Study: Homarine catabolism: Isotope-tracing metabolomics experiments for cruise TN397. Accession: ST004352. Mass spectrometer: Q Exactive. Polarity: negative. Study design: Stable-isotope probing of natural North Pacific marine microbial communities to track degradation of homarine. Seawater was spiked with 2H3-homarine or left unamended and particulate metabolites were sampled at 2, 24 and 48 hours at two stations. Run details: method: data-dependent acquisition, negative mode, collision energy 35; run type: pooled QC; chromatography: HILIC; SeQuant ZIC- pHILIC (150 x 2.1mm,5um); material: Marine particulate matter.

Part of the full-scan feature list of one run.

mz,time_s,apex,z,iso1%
191.0191,884,2.0e5,-,-
195.0683,884,1.7e5,-,-
198.9269,884,2.0e5,-,-
95.9792,885,1.9e5,-,-
87.0440,886,2.6e5,-,-
97.0396,886,2.3e5,-,-
76.9688,886,1.9e5,-,-
97.0293,886,1.9e5,-,-
143.1068,887,1.8e5,-,-
97.0614,887,2.0e5,-,-
80.9640,887,4.7e5,-,-
213.0730,887,1.2e5,-,-
177.0775,887,9.6e4,-,-
145.0510,887,5.6e5,-,-
80.9156,887,1.1e5,-,-
61.0014,887,3.7e5,-,-
63.9994,887,1.5e5,-,-
89.0233,888,1.7e5,-,-
128.0343,888,1.2e5,-,-
122.0350,888,3.1e5,-,-
61.0270,888,1.2e5,-,-
214.0808,888,9.7e4,-,-
107.0240,888,2.4e5,-,-
121.0509,888,1.7e5,-,-
112.9981,889,1.4e5,-,-
61.0359,889,2.7e5,-,-
61.1157,889,1.8e5,-,-
332.8377,889,1.3e5,-,-
87.0188,889,1.1e5,-,-
158.0074,889,2.5e5,-,-
255.2330,889,1.2e5,-,-
88.0029,889,2.9e5,-,-
93.0334,889,2.5e5,-,-
159.0668,889,2.0e5,-,-
175.0618,889,1.4e5,-,-
314.8756,889,1.2e5,-,-
72.9919,889,1.2e5,-,-
118.9410,890,3.1e5,-,-
141.0004,890,9.3e4,-,-
97.4193,890,9.3e4,-,-
